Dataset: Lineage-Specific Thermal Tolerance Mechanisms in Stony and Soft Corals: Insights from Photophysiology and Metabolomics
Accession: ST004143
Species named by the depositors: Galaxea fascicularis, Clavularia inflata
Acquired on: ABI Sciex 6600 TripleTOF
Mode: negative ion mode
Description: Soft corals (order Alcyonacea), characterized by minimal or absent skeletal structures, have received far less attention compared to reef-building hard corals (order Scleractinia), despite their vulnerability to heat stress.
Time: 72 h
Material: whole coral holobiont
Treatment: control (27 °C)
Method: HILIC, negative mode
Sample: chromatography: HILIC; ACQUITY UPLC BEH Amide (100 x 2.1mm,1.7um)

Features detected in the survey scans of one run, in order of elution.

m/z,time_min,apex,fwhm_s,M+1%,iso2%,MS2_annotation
254.067,0.64,1.8e5,4,-,-,
677.264,0.64,6.3e4,3,-,-,
291.134,0.64,5.9e4,3,-,-,
571.310,0.65,1.2e5,3,31,-,
322.107,0.65,4.3e4,5,-,-,
509.275,0.66,1.2e5,3,32,-,
511.289,0.66,1.0e5,6,-,-,
569.295,0.66,1.0e5,3,-,-,
379.114,0.66,5.8e4,3,-,-,
657.497,0.67,2.5e5,3,43,11,
854.624,0.67,1.6e5,6,53,37,
852.608,0.67,9.5e4,5,56,-,
957.557,0.67,7.7e4,4,-,-,
579.229,0.67,6.1e4,4,33,-,
931.542,0.67,4.9e4,5,57,-,
850.594,0.67,4.8e4,4,50,-,
1017.577,0.67,4.4e4,3,57,-,
826.593,0.68,3.5e5,7,52,39,C44H82NO7P [M+CH3COO]-
824.581,0.68,1.7e5,6,54,-,C46H83NO9P-
565.214,0.68,1.7e5,7,30,7,
858.607,0.68,5.0e4,5,51,-,
782.612,0.68,4.2e4,5,44,-,
829.577,0.69,9.1e4,5,65,25,
209.056,0.69,6.6e4,3,15,-,
362.136,0.70,3.2e5,4,21,3,
551.198,0.70,7.3e4,3,30,-,
294.072,0.72,1.5e5,3,-,-,
242.067,0.74,6.1e5,3,12,-,C10H12NO6-
138.055,0.74,1.2e5,3,10,-,
166.050,0.74,5.3e4,5,13,-,C8H8NO3-
431.129,0.74,5.1e4,3,18,-,
808.512,0.74,4.9e4,3,-,-,
488.151,0.74,4.1e4,6,23,-,
409.310,0.75,9.2e4,4,30,9,
278.107,0.75,5.6e4,5,16,-,
61.989,0.76,1.7e5,8,-,-,
241.082,0.76,8.2e4,5,-,-,
228.049,0.76,5.9e4,3,-,-,
285.072,0.76,5.1e4,5,-,-,
444.124,0.76,4.6e4,4,21,-,
660.485,0.76,4.5e4,3,43,-,
331.264,0.77,3.5e6,4,21,-,
248.974,0.77,1.2e6,97,3,-,
333.275,0.77,2.0e5,4,18,-,
632.454,0.77,1.1e5,3,37,-,
406.125,0.77,5.6e4,7,25,-,
161.045,0.77,5.3e4,7,8,-,C6H9O5-
251.052,0.77,4.1e4,4,15,-,
214.071,0.78,9.9e4,3,-,-,C9H12NO5-
210.023,0.78,9.5e4,5,12,4,
170.045,0.78,6.3e4,7,-,-,
304.059,0.78,5.7e4,5,16,32,
492.294,0.78,4.8e4,3,28,-,
371.188,0.78,4.3e4,4,23,-,
303.234,0.79,7.1e6,3,20,-,
305.246,0.79,6.8e5,3,18,-,
329.248,0.79,4.1e5,3,25,-,
307.263,0.79,2.7e5,3,24,-,
224.025,0.79,1.7e5,8,-,-,C6H10NO6S-
259.242,0.79,9.2e4,3,17,-,
309.279,0.79,8.9e4,3,20,-,
311.294,0.79,4.1e4,3,-,-,
281.248,0.80,2.0e6,3,21,-,
301.217,0.80,2.0e6,3,23,-,
327.233,0.80,1.1e6,3,25,-,C22H31O2-
283.263,0.80,1.0e6,3,20,-,
357.173,0.80,5.6e4,6,17,8,
461.055,0.80,4.6e4,4,18,97,
364.114,0.80,4.0e4,6,-,-,
279.233,0.81,9.6e5,3,21,-,
275.202,0.81,5.8e5,3,20,-,
277.217,0.81,2.7e5,3,21,-,
392.145,0.81,1.4e5,6,-,-,
350.007,0.81,5.7e4,3,10,-,
348.008,0.81,5.0e4,3,15,-,
447.039,0.81,4.7e4,3,-,-,
449.037,0.81,4.2e4,3,-,-,
255.233,0.82,3.9e6,3,15,-,
253.217,0.82,3.4e6,3,14,-,
251.201,0.82,3.2e5,3,22,-,
227.201,0.83,1.7e6,3,14,-,
225.186,0.83,2.9e5,2,-,-,
313.103,0.83,1.4e5,4,15,3,
249.185,0.83,4.1e4,3,-,-,
849.406,0.84,9.6e5,3,48,49,
847.400,0.84,6.0e5,3,49,-,
875.422,0.84,5.6e5,3,50,61,
873.416,0.84,2.7e5,3,53,-,
827.421,0.84,2.0e5,3,38,-,
291.134,0.84,6.5e4,3,-,-,
829.499,0.84,6.3e4,3,-,-,
830.450,0.84,5.5e4,3,-,-,
276.982,0.84,4.5e4,3,-,-,
278.980,0.84,4.4e4,3,-,-,
345.243,0.86,3.6e5,4,25,-,
825.410,0.86,1.6e5,3,43,-,
829.435,0.86,9.0e4,3,-,-,
823.396,0.86,7.4e4,3,39,-,
827.488,0.86,5.5e4,3,69,-,
807.459,0.86,5.0e4,2,57,70,
199.170,0.86,4.1e4,3,-,-,
380.034,0.87,1.3e5,6,14,105,
341.211,0.87,7.1e4,5,24,-,
78.919,0.88,1.2e6,13,-,-,
456.076,0.88,5.1e4,6,-,-,
458.074,0.88,5.0e4,6,-,-,
80.917,0.89,1.3e6,13,-,-,
325.201,0.89,1.2e5,4,19,-,C18H29O5-
495.213,0.89,4.4e4,3,-,-,
413.291,0.90,1.7e6,4,25,4,
347.258,0.91,2.0e5,4,25,-,C22H35O3-
848.500,0.91,7.1e4,10,-,-,
591.206,0.91,6.5e4,11,25,-,
491.066,0.92,7.6e5,5,20,104,
317.212,0.92,5.5e5,4,23,-,
411.139,0.92,7.5e4,6,21,12,
365.098,0.92,4.9e4,6,-,-,
315.195,0.93,1.7e5,4,25,-,
385.258,0.94,2.8e5,3,23,-,
229.003,0.94,1.6e5,8,6,-,C5H9O8S-
846.495,0.94,8.7e4,10,46,-,
393.129,0.95,3.5e5,4,20,3,
363.253,0.95,3.1e5,5,26,-,C22H35O4-
292.977,0.95,5.5e4,4,8,107,
343.227,0.96,7.2e4,4,20,-,
477.049,0.97,8.8e4,7,18,106,
361.237,0.97,5.3e4,7,23,-,
685.201,0.98,7.4e4,3,18,104,
319.228,0.99,4.6e5,4,22,5,
267.982,0.99,4.4e5,15,9,100,
379.114,0.99,4.8e4,7,18,-,
289.180,1.00,1.0e5,4,18,-,
301.217,1.00,7.1e4,4,22,-,
366.018,1.01,5.5e4,16,14,96,
365.269,1.02,4.8e5,5,25,4,C22H37O4-
347.258,1.02,7.7e4,5,23,-,
359.222,1.04,1.3e5,9,25,-,
383.207,1.04,1.0e5,6,22,-,
227.024,1.06,8.7e5,12,8,-,
564.329,1.08,5.9e4,13,29,-,C27H51NO9P-
170.046,1.10,6.7e4,39,-,-,
169.052,1.10,4.4e4,26,-,-,
335.223,1.13,6.2e5,10,21,-,
210.009,1.13,8.5e4,14,-,-,C5H8NO6S-
337.236,1.14,6.2e4,17,18,-,
536.298,1.17,8.3e4,11,29,6,
367.212,1.17,4.7e4,9,21,-,
405.276,1.17,4.2e4,11,23,-,
333.207,1.18,2.3e5,13,23,-,C20H29O4-
819.529,1.19,8.3e4,13,46,22,
124.040,1.19,5.2e4,18,-,-,
311.185,1.19,5.0e4,7,21,-,C17H27O5-
196.062,1.20,1.1e6,18,11,1,C9H10NO4-
306.083,1.20,1.6e5,30,-,-,
241.054,1.20,1.5e5,18,25,-,
117.019,1.20,1.3e5,28,7,2,
288.072,1.20,1.1e5,30,-,-,C11H14NO8-
791.497,1.20,6.2e4,15,50,-,
240.052,1.23,1.3e6,18,-,-,
793.513,1.23,1.5e5,13,45,18,
377.245,1.23,1.1e5,13,22,-,
143.035,1.23,6.8e4,53,-,-,C6H7O4-
429.113,1.24,5.1e4,13,21,5,
550.313,1.27,6.6e4,13,32,8,
765.482,1.28,9.0e5,13,40,15,
763.468,1.28,8.3e5,12,43,-,
303.098,1.28,1.7e5,28,18,-,
321.109,1.28,1.0e5,27,-,-,
125.035,1.28,6.9e4,8,6,-,C5H5N2O2-
246.077,1.28,4.9e4,21,16,-,C13H12NO4-
276.087,1.29,1.5e5,22,-,-,
392.109,1.29,8.1e4,41,22,-,
278.102,1.29,4.1e4,51,-,-,
365.195,1.30,4.6e4,6,24,-,
522.281,1.31,7.8e4,16,29,-,
737.450,1.34,4.9e4,14,40,-,
230.103,1.35,4.0e4,30,-,-,C10H16NO5-
750.549,1.38,1.6e5,10,50,-,
331.191,1.38,4.7e4,8,19,-,C20H27O4-
307.191,1.39,9.0e4,14,21,-,
868.577,1.39,5.4e4,7,55,-,
404.119,1.43,1.1e5,13,30,-,
736.536,1.43,5.6e4,8,45,12,
111.020,1.43,5.2e4,8,5,-,
854.563,1.43,4.3e4,7,55,20,
322.069,1.44,6.5e4,13,16,37,
349.089,1.45,4.9e4,15,-,-,
268.082,1.45,4.6e4,17,-,-,
61.989,1.46,2.0e5,63,-,-,
629.315,1.48,4.0e4,9,36,17,
390.104,1.49,7.2e4,6,19,-,
951.571,1.51,6.1e4,17,58,23,
248.059,1.54,4.0e4,26,-,-,
103.003,1.55,1.1e5,27,4,-,
365.269,1.56,1.5e5,6,25,3,C22H37O4-
511.290,1.56,1.3e5,9,29,-,
274.056,1.56,1.2e5,15,16,-,
571.311,1.56,1.2e5,9,41,-,
615.300,1.56,1.1e5,7,35,13,
613.285,1.56,8.6e4,7,36,-,
